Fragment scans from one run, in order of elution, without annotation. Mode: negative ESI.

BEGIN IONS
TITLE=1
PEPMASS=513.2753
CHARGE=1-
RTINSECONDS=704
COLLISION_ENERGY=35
57.030 3
62.964 87
78.959 100
80.974 68
84.026 2
95.118 2
96.960 6
167.011 6
181.027 4
197.022 6
276.732 3
280.125 2
311.377 3
333.258 4
349.251 10
419.293 24
449.303 24
513.275 94
END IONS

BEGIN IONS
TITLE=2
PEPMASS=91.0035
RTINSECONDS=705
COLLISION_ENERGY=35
53.952 97
72.172 90
89.349 100
END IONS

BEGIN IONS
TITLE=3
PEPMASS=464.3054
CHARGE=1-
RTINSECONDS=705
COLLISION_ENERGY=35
78.959 100
80.963 12
122.001 2
140.012 32
140.106 1
141.015 4
142.016 5
149.139 1
152.996 3
162.202 1
196.038 25
197.041 9
198.042 8
265.253 4
266.257 7
267.260 4
282.251 1
323.788 1
325.147 1
346.171 1
364.850 1
403.254 3
411.307 1
464.305 64
END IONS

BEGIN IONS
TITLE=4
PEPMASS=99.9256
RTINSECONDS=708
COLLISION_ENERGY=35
54.470 20
55.073 22
55.843 17
62.867 18
63.375 21
74.978 21
90.575 20
99.925 100
END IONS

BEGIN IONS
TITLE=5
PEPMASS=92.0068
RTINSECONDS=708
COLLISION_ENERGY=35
56.026 88
57.944 83
59.756 92
62.163 97
67.860 82
84.668 100
END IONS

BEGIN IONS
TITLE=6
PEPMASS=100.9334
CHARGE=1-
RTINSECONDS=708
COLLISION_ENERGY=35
76.621 6
83.931 42
85.354 6
100.933 100
END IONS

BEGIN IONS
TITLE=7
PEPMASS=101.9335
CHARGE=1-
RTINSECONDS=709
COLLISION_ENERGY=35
82.098 39
83.931 100
96.125 41
99.925 66
101.934 62
END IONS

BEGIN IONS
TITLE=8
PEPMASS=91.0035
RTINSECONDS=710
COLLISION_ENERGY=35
51.730 80
51.757 100
84.241 79
86.679 85
END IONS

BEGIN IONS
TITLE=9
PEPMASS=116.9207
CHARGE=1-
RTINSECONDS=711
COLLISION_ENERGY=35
73.029 1
99.925 100
100.926 7
END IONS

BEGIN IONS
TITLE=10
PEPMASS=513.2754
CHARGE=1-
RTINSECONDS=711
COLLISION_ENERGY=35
54.957 3
62.964 76
78.959 91
80.974 52
96.960 6
167.011 4
197.022 9
242.983 3
289.777 3
349.251 8
419.294 18
449.305 21
513.275 100
END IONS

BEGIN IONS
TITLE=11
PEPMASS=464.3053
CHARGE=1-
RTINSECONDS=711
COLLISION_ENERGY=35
78.959 100
80.963 4
100.933 2
102.933 1
122.001 1
140.012 40
141.015 1
142.016 2
152.996 2
174.956 2
196.038 9
197.042 3
198.042 2
265.254 1
266.257 2
267.260 2
311.169 5
403.261 14
END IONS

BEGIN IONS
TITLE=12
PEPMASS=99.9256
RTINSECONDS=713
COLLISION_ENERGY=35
51.179 16
52.295 18
52.430 15
59.187 17
66.551 15
80.241 15
81.953 15
83.930 16
99.926 100
END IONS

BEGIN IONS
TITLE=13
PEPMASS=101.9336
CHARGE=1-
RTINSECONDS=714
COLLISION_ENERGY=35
83.930 63
84.931 39
97.111 30
99.926 100
101.934 67
END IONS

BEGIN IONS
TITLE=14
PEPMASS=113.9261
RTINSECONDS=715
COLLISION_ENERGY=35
68.995 100
69.034 5
97.931 26
113.926 18
END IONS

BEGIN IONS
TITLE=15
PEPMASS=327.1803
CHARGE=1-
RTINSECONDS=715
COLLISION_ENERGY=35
61.988 12
87.953 5
96.960 7
102.911 13
102.949 13
118.943 4
146.901 5
146.938 7
146.961 19
149.973 6
149.983 9
149.991 11
150.000 7
150.008 5
150.018 5
150.050 5
174.956 27
183.012 18
184.015 15
185.008 59
185.017 8
186.015 10
191.946 7
281.249 9
290.734 5
299.259 5
300.927 4
327.181 100
END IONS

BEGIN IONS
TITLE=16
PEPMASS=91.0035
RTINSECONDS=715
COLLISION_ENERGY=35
60.024 84
63.172 100
64.309 80
64.839 93
71.869 85
83.601 85
89.049 84
END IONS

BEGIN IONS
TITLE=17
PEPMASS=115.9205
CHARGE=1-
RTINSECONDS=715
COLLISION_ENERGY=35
83.931 3
97.931 2
99.925 100
115.920 78
END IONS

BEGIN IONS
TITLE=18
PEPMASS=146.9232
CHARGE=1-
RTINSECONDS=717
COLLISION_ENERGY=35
61.988 100
78.058 2
79.101 1
90.858 1
99.926 4
100.072 1
100.933 3
101.933 5
102.932 12
102.938 3
112.966 1
114.843 1
END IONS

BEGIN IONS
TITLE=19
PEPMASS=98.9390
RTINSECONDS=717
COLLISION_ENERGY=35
55.816 86
60.805 96
64.446 100
75.999 87
83.303 76
88.301 85
88.482 88
95.506 87
END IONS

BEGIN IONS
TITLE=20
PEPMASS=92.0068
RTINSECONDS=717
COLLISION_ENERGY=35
53.261 85
56.752 94
59.955 91
70.683 88
73.308 100
END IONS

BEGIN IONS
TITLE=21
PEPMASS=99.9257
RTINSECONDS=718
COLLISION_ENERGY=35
54.040 15
64.020 17
78.878 17
79.027 15
99.925 100
END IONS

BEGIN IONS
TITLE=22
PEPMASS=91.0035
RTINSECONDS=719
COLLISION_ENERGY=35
51.826 93
60.587 93
60.707 95
63.193 92
63.874 100
67.802 98
69.229 99
80.971 88
END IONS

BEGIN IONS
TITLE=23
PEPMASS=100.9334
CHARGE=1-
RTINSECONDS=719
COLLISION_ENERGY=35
63.283 4
83.931 41
91.272 5
96.628 5
100.933 100
END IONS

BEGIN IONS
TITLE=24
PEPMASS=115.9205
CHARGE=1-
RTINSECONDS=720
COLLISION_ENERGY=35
83.931 3
97.931 2
99.925 100
115.920 82
END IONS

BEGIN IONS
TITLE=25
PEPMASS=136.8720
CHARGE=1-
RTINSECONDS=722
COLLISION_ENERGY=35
63.907 8
93.034 100
111.976 9
END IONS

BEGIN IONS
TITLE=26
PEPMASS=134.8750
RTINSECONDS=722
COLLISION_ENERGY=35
70.994 12
89.024 100
101.933 13
117.919 20
END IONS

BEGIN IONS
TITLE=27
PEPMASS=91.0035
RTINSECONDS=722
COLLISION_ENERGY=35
51.735 88
51.755 92
51.760 87
58.653 89
63.933 91
64.322 99
77.304 89
84.580 100
END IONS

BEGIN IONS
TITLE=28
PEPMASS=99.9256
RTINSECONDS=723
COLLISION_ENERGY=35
57.224 40
65.261 40
69.353 42
99.926 100
END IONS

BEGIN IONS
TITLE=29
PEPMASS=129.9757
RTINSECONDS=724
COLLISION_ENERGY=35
61.988 100
88.040 3
98.939 3
100.933 11
END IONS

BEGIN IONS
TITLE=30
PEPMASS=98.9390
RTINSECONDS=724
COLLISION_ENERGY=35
52.310 97
56.179 100
64.315 96
END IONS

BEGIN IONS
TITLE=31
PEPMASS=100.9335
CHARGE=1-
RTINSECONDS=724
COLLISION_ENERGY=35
83.030 6
83.931 36
98.928 5
100.933 100
END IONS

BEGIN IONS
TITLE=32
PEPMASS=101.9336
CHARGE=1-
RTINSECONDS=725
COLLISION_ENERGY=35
83.931 98
95.917 38
99.926 100
101.933 61
END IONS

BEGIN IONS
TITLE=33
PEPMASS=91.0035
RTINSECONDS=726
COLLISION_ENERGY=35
55.222 80
56.693 79
61.106 79
64.720 100
66.661 72
66.798 67
68.178 86
69.941 77
82.139 82
85.362 79
88.414 76
END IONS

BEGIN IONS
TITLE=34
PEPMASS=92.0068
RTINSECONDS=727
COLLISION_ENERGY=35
52.877 100
60.896 91
63.495 95
64.249 89
73.384 88
74.280 95
85.727 84
END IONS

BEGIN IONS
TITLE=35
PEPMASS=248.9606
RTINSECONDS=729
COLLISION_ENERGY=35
62.949 2
63.069 3
79.957 6
85.062 2
92.920 6
96.960 5
103.877 2
109.890 2
112.985 100
136.872 4
155.031 2
156.955 3
END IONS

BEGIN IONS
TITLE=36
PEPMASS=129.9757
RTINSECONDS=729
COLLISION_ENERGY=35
61.988 100
88.040 2
98.939 4
100.933 10
END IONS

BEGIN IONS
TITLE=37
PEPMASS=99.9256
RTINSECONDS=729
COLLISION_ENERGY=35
58.170 29
61.147 26
67.750 29
99.926 100
END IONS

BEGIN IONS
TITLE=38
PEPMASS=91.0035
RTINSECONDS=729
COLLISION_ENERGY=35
53.076 91
53.832 91
55.298 88
61.119 100
64.827 80
65.104 82
71.084 85
END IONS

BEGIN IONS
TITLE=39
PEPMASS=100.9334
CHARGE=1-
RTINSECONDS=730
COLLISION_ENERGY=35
57.034 8
64.036 6
83.930 41
100.933 100
END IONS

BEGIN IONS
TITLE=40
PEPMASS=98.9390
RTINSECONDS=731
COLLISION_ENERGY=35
52.595 91
65.129 78
67.337 100
70.706 91
76.687 76
81.749 69
END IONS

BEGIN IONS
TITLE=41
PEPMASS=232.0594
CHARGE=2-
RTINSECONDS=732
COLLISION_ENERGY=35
50.681 1
52.534 2
55.323 1
79.957 30
80.965 4
96.960 100
97.946 2
100.933 4
110.958 2
110.975 1
129.936 4
136.932 12
142.944 3
164.927 17
173.539 7
187.941 2
232.059 9
255.175 2
257.191 3
304.212 2
351.033 1
367.158 15
368.162 4
407.047 1
END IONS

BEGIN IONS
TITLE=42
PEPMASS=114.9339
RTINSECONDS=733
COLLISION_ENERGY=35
59.014 11
66.886 9
71.050 11
97.931 100
114.934 84
END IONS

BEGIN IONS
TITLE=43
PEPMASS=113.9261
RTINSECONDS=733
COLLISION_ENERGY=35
53.909 4
68.995 100
84.990 8
85.958 5
97.931 28
113.926 15
END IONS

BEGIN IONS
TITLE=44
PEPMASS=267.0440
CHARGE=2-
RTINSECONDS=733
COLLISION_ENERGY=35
79.957 100
81.953 3
96.960 11
98.956 3
100.933 42
110.943 16
121.029 7
130.944 20
131.979 4
134.038 4
135.045 11
145.609 4
149.967 4
149.975 6
149.983 8
149.992 6
150.000 5
150.009 4
150.017 3
154.933 3
173.534 8
173.543 9
220.845 5
221.160 3
221.842 25
356.264 4
382.825 4
442.919 4
END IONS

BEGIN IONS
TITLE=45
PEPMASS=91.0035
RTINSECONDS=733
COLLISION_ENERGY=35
51.719 95
74.506 100
74.527 97
86.190 81
END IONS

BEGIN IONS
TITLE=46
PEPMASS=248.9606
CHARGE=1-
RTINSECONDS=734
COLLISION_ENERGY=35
74.893 3
79.957 5
92.920 6
112.985 100
118.841 3
121.834 3
166.045 3
180.912 5
180.973 4
225.061 3
241.144 3
END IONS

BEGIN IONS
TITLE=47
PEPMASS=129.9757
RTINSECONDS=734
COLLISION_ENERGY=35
61.988 100
88.040 2
98.939 3
100.933 11
END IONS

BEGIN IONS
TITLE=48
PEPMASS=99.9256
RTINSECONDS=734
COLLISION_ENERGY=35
54.811 27
59.164 22
61.331 26
64.548 24
67.537 24
67.748 29
74.716 23
74.893 29
84.092 24
86.431 26
93.163 25
99.926 100
END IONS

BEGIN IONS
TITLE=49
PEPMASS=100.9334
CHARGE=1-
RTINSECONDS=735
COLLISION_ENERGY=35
76.016 7
83.931 37
100.933 100
END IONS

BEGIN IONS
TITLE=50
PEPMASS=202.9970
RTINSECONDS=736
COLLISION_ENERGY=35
59.982 13
107.037 39
113.062 17
114.938 23
127.870 19
146.133 15
156.956 28
170.999 100
END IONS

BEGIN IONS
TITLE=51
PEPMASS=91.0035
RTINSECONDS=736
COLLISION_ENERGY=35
58.095 93
58.291 90
63.411 100
78.815 92
86.938 92
END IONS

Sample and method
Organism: Homo sapiens
Instrument: Thermo Fusion Tribrid Orbitrap
Preparation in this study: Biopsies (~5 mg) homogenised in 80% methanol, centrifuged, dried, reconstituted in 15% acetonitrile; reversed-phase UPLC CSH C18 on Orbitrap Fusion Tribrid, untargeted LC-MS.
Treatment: before FMT-AID
Material: colon biopsy
Clinical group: ulcerative colitis
Run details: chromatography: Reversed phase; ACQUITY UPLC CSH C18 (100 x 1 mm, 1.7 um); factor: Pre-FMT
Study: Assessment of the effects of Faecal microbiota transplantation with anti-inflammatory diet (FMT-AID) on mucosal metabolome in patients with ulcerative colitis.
